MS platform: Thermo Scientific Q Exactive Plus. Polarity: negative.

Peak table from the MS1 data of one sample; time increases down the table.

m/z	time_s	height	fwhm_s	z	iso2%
511.2739	709	1.7e5	4	-	-
536.2694	709	1.4e5	3	-	-
385.2061	709	1.1e5	5	-	-
462.3228	710	3.9e5	3	1	-
1063.5017	710	3.2e5	4	1	21
855.3791	710	1.5e5	4	1	-
570.3441	710	1.5e5	3	1	-
512.2685	711	8.6e5	4	1	-
469.2267	711	8.2e5	3	1	-
315.0640	711	5.0e5	3	1	-
483.3329	711	4.7e5	3	1	-
1107.5086	711	2.7e5	4	1	19
1151.5355	711	2.5e5	4	1	22
899.4077	711	1.4e5	5	1	-
505.1358	711	1.2e5	3	-	-
400.0804	711	1.0e5	3	-	-
395.1898	712	9.6e5	4	1	-
1195.5628	712	1.4e5	5	1	-
943.4187	712	1.3e5	4	1	-
559.2759	712	1.1e5	5	-	-
473.2221	712	9.9e4	3	-	-
855.5244	712	9.5e5	3	1	-
538.2845	712	2.6e5	4	1	-
481.2384	712	2.3e5	3	-	-
605.2981	712	1.3e5	4	1	-
393.2648	712	1.3e5	5	-	-
987.4464	712	1.0e5	5	1	-
534.3436	712	1.0e5	3	-	-
187.1341	712	1.0e5	3	-	-
307.1918	712	1.0e5	3	-	-
418.2137	713	5.2e5	4	1	-
462.2036	713	4.4e5	3	1	-
101.9808	713	3.5e5	9	-	-
524.2688	713	2.9e5	3	1	-
416.1980	713	2.2e5	3	-	-
599.2512	714	2.4e5	2	1	-
603.2350	714	2.1e5	3	1	-
473.1089	714	2.0e5	3	-	-
301.1195	714	1.5e5	2	-	-
465.3221	714	1.3e5	5	1	-
514.2925	714	1.2e5	4	-	-
601.2192	714	1.1e5	2	-	-
607.3139	714	1.0e5	8	1	-
376.2129	715	4.3e5	3	1	-
399.1846	715	1.6e5	3	1	-
449.2005	715	1.5e5	4	1	-
124.0016	715	1.4e5	8	-	-
509.2216	715	1.3e5	3	-	-
508.3275	715	1.2e5	3	-	-
559.3308	715	1.6e5	8	1	-
290.1975	715	1.5e5	7	1	-
619.2771	715	1.1e5	3	1	-
329.2334	716	9.0e5	9	1	-
337.1772	716	1.1e5	2	-	-
550.3213	716	2.6e5	2	-	-
417.2131	716	1.0e5	2	-	-
197.8080	717	2.6e5	3	-	-
195.8109	717	2.0e5	3	-	-
539.2300	717	1.0e5	3	-	-
214.8801	717	9.3e5	5	-	-
160.8420	717	5.4e5	6	-	-
911.5529	717	2.2e5	4	-	-
191.8552	717	1.5e5	5	-	-
957.5428	717	1.4e5	3	-	-
189.8581	718	9.0e5	5	-	-
387.2865	718	7.8e5	3	-	-
162.8391	718	5.3e5	6	-	-
141.8680	718	2.7e5	5	-	-
193.0870	718	2.7e5	3	-	-
216.8770	718	2.6e5	5	-	-
349.2023	718	2.5e5	3	-	-
241.8991	718	1.8e5	5	-	-
143.8651	718	1.6e5	6	-	-
492.3327	718	1.5e5	7	1	-
168.8870	718	1.4e5	5	-	-
155.8742	718	1.1e5	32	-	-
795.4764	719	8.9e5	3	1	-
571.1670	719	6.2e5	3	1	12
965.5105	719	5.0e5	3	1	-
943.5274	719	4.2e5	3	1	-
497.3489	719	3.2e5	3	1	-
187.9419	719	2.1e5	7	-	-
556.2578	719	2.0e5	5	1	-
478.3174	719	2.0e5	3	1	-
117.8119	719	2.0e5	3	-	-
529.2842	719	1.8e5	4	-	-
556.3309	719	1.7e5	5	-	-
164.8361	719	1.7e5	6	-	-
921.6293	719	1.5e5	3	1	-
457.2811	719	1.3e5	17	1	-
392.2292	719	1.1e5	6	-	-
96.9581	719	1.1e5	5	-	-
471.5764	719	1.0e5	5	-	-
355.0823	719	9.9e4	3	-	-
551.3048	720	3.8e5	4	1	-
515.1922	720	3.5e5	4	1	-
531.2999	720	3.1e5	4	1	-
470.2755	720	2.8e5	3	-	-
960.5553	720	1.4e5	4	-	-
556.2193	720	1.2e5	5	-	-
877.5650	720	1.2e5	3	1	-
443.2561	720	1.0e5	5	-	-
461.2910	720	7.4e5	3	1	-
513.2894	720	6.3e5	6	1	-
481.3172	720	6.2e5	4	1	-
475.2676	720	4.5e5	3	1	-
492.2966	720	3.8e5	3	1	-
464.3014	720	2.8e5	3	-	-
441.2859	720	2.2e5	23	1	-
315.1815	720	1.7e5	5	-	-
535.3645	720	1.7e5	2	-	-
347.1866	720	1.5e5	3	-	-
569.1928	720	1.5e5	2	-	-
351.2178	720	1.2e5	11	-	-
343.0824	720	1.1e5	2	-	-
541.3207	720	1.0e5	6	-	-
425.2006	721	7.1e5	4	1	-
511.2738	721	5.6e5	3	-	-
619.2774	721	3.9e5	3	-	-
393.2646	721	3.6e5	2	-	-
447.1343	721	2.3e5	3	-	-
406.2679	721	2.1e5	6	-	-
531.2234	721	2.1e5	3	-	-
295.1214	721	1.4e5	11	-	-
436.2449	721	1.2e5	3	-	-
378.2863	722	4.9e5	2	1	-
549.2888	722	2.0e5	4	-	-
483.2543	722	1.7e5	2	-	-
557.2793	722	1.2e5	2	-	-
637.2886	722	1.2e5	6	1	-
503.3381	722	1.1e5	3	-	-
239.0599	723	3.9e5	3	-	-
760.5261	723	2.9e5	3	-	-
479.3017	723	2.9e5	3	1	-
300.2545	723	2.2e5	3	-	-
525.2534	723	1.2e5	3	-	-
449.2912	724	7.2e5	3	1	-
286.2390	724	9.5e5	2	1	-
243.1604	724	6.5e5	4	1	-
465.3224	724	5.5e5	3	1	-
499.3102	724	4.6e5	4	-	-
294.6196	724	4.0e5	13	-	-
553.3390	724	3.9e5	4	1	-
765.4656	724	2.9e5	2	1	-
467.3387	724	1.8e5	3	-	-
146.9387	725	6.2e5	43	-	-
101.9809	725	4.2e5	12	-	-
311.2230	725	1.5e5	11	1	-
328.1624	725	1.3e5	4	2	-
591.3189	725	1.1e5	4	1	-
129.9758	725	1.0e5	11	-	-
190.9286	726	1.0e6	44	-	-
522.3440	726	9.3e5	4	1	-
500.3240	726	4.4e5	3	1	-
397.1692	726	3.4e5	4	1	-
551.3213	726	2.6e5	3	-	-
473.3044	726	1.8e5	3	-	-
185.9497	726	1.5e5	12	-	-
102.9488	726	1.3e5	42	-	-
258.9160	726	1.3e5	12	-	-
84.9907	726	1.2e5	11	-	-
168.9868	726	1.2e5	11	-	-
509.2581	726	3.9e5	4	1	-
383.0713	726	2.1e5	4	-	-
213.1499	726	2.1e5	3	-	-
259.1917	726	1.9e5	3	-	-
242.1400	726	1.4e5	4	-	-
291.1604	727	2.5e5	3	-	-
452.2742	727	2.0e5	4	-	-
353.2335	727	1.8e5	12	1	-
337.1660	727	1.2e5	3	-	-
497.3488	728	8.8e5	3	1	-
435.2753	728	6.0e5	4	1	-
451.2163	728	5.6e5	4	1	-
427.1797	728	4.6e5	4	1	-
430.2810	728	4.6e5	3	1	-
483.2545	728	3.3e5	3	-	-
397.2056	728	2.4e5	4	1	-
241.1811	728	2.3e5	3	-	-
253.1448	728	1.6e5	4	-	-
463.3067	729	4.9e5	3	1	-
492.3333	729	4.7e5	3	1	-
223.1341	729	4.2e5	3	1	-
538.3209	729	3.8e5	2	-	-
513.2529	729	2.5e5	3	1	18
571.2947	729	1.7e5	4	1	-
545.3155	729	1.4e5	6	1	-
467.3382	729	1.3e5	2	-	-
574.3747	729	1.1e5	3	-	-
177.0922	729	1.1e5	2	-	-
285.2073	729	1.0e5	4	-	-
504.3331	730	2.5e5	4	1	-
390.2862	730	1.7e5	3	-	-
214.8802	730	1.6e5	17	-	-
255.1604	730	1.3e5	4	-	-
368.2190	730	1.1e5	4	-	-
393.2284	730	2.0e5	4	1	-
721.4297	730	1.5e5	11	1	-
563.1771	730	1.5e5	2	-	-
583.2926	730	1.3e5	5	-	-
437.2909	731	9.2e5	3	1	-
422.3125	731	3.1e5	3	-	-
391.2858	731	1.7e5	3	-	-
533.3107	731	1.5e5	4	1	-
550.3388	731	1.1e5	6	-	-
328.1622	732	7.2e5	3	2	-
657.3312	732	3.1e5	3	1	-
311.1864	732	3.1e5	4	-	-
493.2621	732	1.4e5	7	-	-
528.3175	732	1.3e5	5	-	-
353.0829	733	9.4e5	4	-	-
442.0717	733	7.7e5	3	-	-
859.6791	733	6.0e5	2	-	-
464.0922	733	4.9e5	4	-	-
313.0718	733	4.4e5	3	-	-
405.2645	733	4.1e5	7	1	-
873.6613	733	2.5e5	3	-	-
905.6338	733	2.0e5	3	1	-
438.0990	733	1.9e5	3	-	-
84.0076	733	1.7e5	10	-	-
543.2997	733	1.7e5	6	1	-
799.5951	733	1.2e5	3	-	-
495.2427	733	1.2e5	4	-	-
743.4739	734	1.0e6	3	1	-
90.6198	734	9.7e5	3	-	-
813.5753	734	5.9e5	3	1	-
507.2049	734	5.4e5	4	1	-
90.7309	734	5.3e5	3	-	-
593.1298	734	4.5e5	3	-	-
483.2967	734	3.4e5	13	1	-
113.3227	734	3.1e5	3	-	-
97.4391	734	2.8e5	4	-	-
851.5936	734	2.7e5	3	1	-
479.3014	734	2.6e5	3	-	-
101.8213	734	2.4e5	3	-	-
915.5445	734	2.2e5	3	1	-
93.0635	734	1.9e5	2	-	-
525.2162	734	1.9e5	4	-	-
157.0869	734	1.8e5	4	-	-
96.9593	734	1.7e5	3	-	-
481.2806	734	1.6e5	10	-	-
421.2599	734	1.6e5	21	-	-
375.1846	734	1.4e5	4	-	-
187.1339	734	1.3e5	3	-	-
601.3954	734	1.1e5	5	-	-
407.5470	734	1.1e5	3	-	-
468.3050	734	1.1e5	19	-	-
537.3438	734	1.1e5	19	1	-
539.3044	734	1.0e5	7	-	-
555.3349	734	1.0e5	11	-	-
869.5356	734	1.0e5	4	-	-
285.0769	734	8.0e5	3	-	-
553.2107	734	3.7e5	6	1	-
301.6275	734	3.6e5	16	-	-
553.3203	734	2.9e5	7	1	-
97.4402	734	2.7e5	3	-	-
327.0512	734	2.6e5	3	-	-
377.1981	734	1.3e5	4	-	-
187.8611	735	4.0e5	15	-	-
897.5373	735	2.9e5	2	1	-
189.8581	735	2.6e5	5	-	-
377.2336	735	2.3e5	4	-	-
543.2555	736	1.4e5	5	-	-
637.1561	737	1.0e6	4	1	-
465.3222	737	1.0e6	4	-	-
285.2072	737	2.8e5	2	-	-
146.9660	738	9.2e5	4	-	-
160.8420	738	2.3e5	20	-	-
101.9808	738	1.6e5	3	-	-
257.1759	738	1.5e5	5	-	-
465.3044	738	6.9e5	37	1	58
507.2967	738	1.7e5	21	1	-
520.3649	738	1.6e5	4	-	-
302.1291	738	1.3e5	17	-	-
471.3231	738	1.3e5	4	-	-
87.1781	739	1.0e6	2	-	-
529.2840	739	9.2e5	3	1	-
557.3151	739	8.9e5	6	1	-
515.2697	739	7.0e5	3	1	-
827.6641	739	6.1e5	3	-	-
87.0651	739	5.9e5	2	-	-
97.4392	739	4.1e5	3	-	-
983.6488	739	3.9e5	2	1	21
883.5529	739	3.1e5	5	1	-
821.5790	739	3.0e5	3	-	-
269.1759	739	2.4e5	4	-	-
117.9286	739	2.2e5	139	-	-
517.2997	739	2.2e5	7	-	-
485.3122	739	2.1e5	13	-	-
465.2859	739	2.0e5	15	1	-
578.2174	739	1.9e5	3	-	-
521.3486	739	1.7e5	14	-	-
437.5939	739	1.6e5	4	-	-
513.3439	739	1.5e5	22	-	-
525.3070	739	1.5e5	10	-	-
315.2540	739	1.4e5	4	-	-
999.6433	739	1.1e5	4	-	-
397.2596	739	1.1e5	36	-	-
427.2613	740	7.4e5	3	1	39
509.3119	740	4.2e5	20	1	55
498.2979	740	4.1e5	6	-	-
385.3074	740	4.1e5	2	-	-
841.6687	740	4.0e5	3	1	-
571.2946	740	4.0e5	4	1	-
845.5738	740	2.9e5	3	1	-
187.9419	740	2.8e5	4	-	-
514.3384	740	2.7e5	5	1	-
109.3239	740	2.7e5	3	-	-
476.2622	740	2.4e5	3	-	-
536.3588	740	2.4e5	6	1	-
557.3693	740	2.3e5	5	1	-
299.0562	740	2.2e5	2	-	-
487.3180	740	2.0e5	3	-	-
509.2939	740	1.9e5	4	-	-
232.9314	740	1.9e5	4	-	-
491.3014	740	1.8e5	24	-	-
423.2751	740	1.7e5	17	-	-
519.3333	740	1.5e5	5	-	-
553.3595	740	1.5e5	6	1	-
373.0932	740	1.4e5	3	-	-
463.2707	740	1.4e5	7	-	-
443.3017	740	1.2e5	4	-	-
409.2592	740	9.9e4	3	-	-
537.2160	740	7.7e5	4	1	16
727.1876	740	5.3e5	3	1	-
417.2648	740	3.1e5	3	-	-
450.3300	740	2.4e5	3	-	-
353.0830	740	2.1e5	4	-	-
469.3174	740	1.7e5	18	-	-
146.9660	741	8.7e5	4	-	-
297.1708	741	8.5e5	3	-	-
357.0617	741	3.5e5	3	-	-
571.0857	741	3.3e5	3	-	-
162.8391	741	2.8e5	4	-	-
467.2475	742	4.0e5	4	1	-
309.2074	742	1.6e5	3	-	-
583.2928	742	1.4e5	5	-	-
569.1134	742	1.2e5	3	-	-
136.8631	742	1.2e5	20	-	-
455.2472	742	1.1e5	3	-	-
477.3223	743	4.3e5	4	1	-
981.6328	743	1.1e5	6	1	-
1181.6520	743	9.4e5	2	1	-
504.3332	743	6.6e5	3	1	-
379.0762	743	5.2e5	4	1	-
652.2986	743	4.9e5	3	1	-
611.2854	743	3.7e5	5	1	-
983.6495	743	3.6e5	4	1	-
674.3191	743	3.0e5	3	1	-
378.1922	743	2.3e5	4	-	-
442.0723	743	1.9e5	3	-	-
464.0924	743	1.9e5	3	-	-
1107.6515	743	1.8e5	3	-	-
356.1716	743	1.7e5	2	-	-
661.1180	743	1.5e5	3	-	-
625.2800	743	1.3e5	3	-	-
693.0544	743	1.1e5	3	-	-
1185.4791	744	5.8e5	3	1	-
627.2956	744	5.4e5	4	1	30
691.2437	744	5.0e5	4	1	19
447.0834	744	5.0e5	3	-	-
637.1564	744	3.9e5	3	-	-
637.3242	744	2.9e5	4	1	-
540.3372	744	2.9e5	2	1	-
1043.7094	744	2.9e5	4	1	-
681.1820	744	2.0e5	2	-	-
725.2090	744	1.5e5	2	-	-
607.1096	744	1.1e5	3	-	-
541.3757	744	1.0e5	18	-	-
533.3488	745	3.7e5	3	-	-
487.3430	745	2.6e5	3	-	-
257.1761	745	2.4e5	6	-	-
585.4024	745	2.1e5	10	-	-
633.4012	745	2.1e5	5	-	-
695.1624	745	1.6e5	3	-	-
462.3227	745	1.3e5	2	-	-
506.0844	746	8.1e5	3	-	-
727.1877	746	5.7e5	3	1	-
528.1054	746	2.5e5	2	-	-
991.3841	746	2.4e5	3	1	-
1035.4117	746	2.3e5	2	-	-
495.2790	746	2.1e5	9	-	-
1079.4191	746	2.0e5	2	1	-
329.0668	746	1.8e5	2	-	-
700.1521	746	1.4e5	2	-	-
327.2178	746	1.4e5	15	-	-
343.1950	746	1.4e5	5	-	-
1123.4467	746	1.2e5	3	-	-
722.1722	746	1.1e5	2	-	-
859.3164	747	4.9e5	2	1	-
815.2638	747	4.6e5	3	-	-
903.3446	747	4.6e5	2	1	-
771.2366	747	4.4e5	3	1	-
947.3559	747	3.3e5	3	-	-
651.1353	747	2.5e5	3	-	-
520.3646	747	2.1e5	3	-	-
463.3069	747	1.8e5	5	-	-
511.2742	747	1.8e5	5	1	-
827.2650	747	1.6e5	3	-	-
783.2369	747	1.5e5	3	-	-
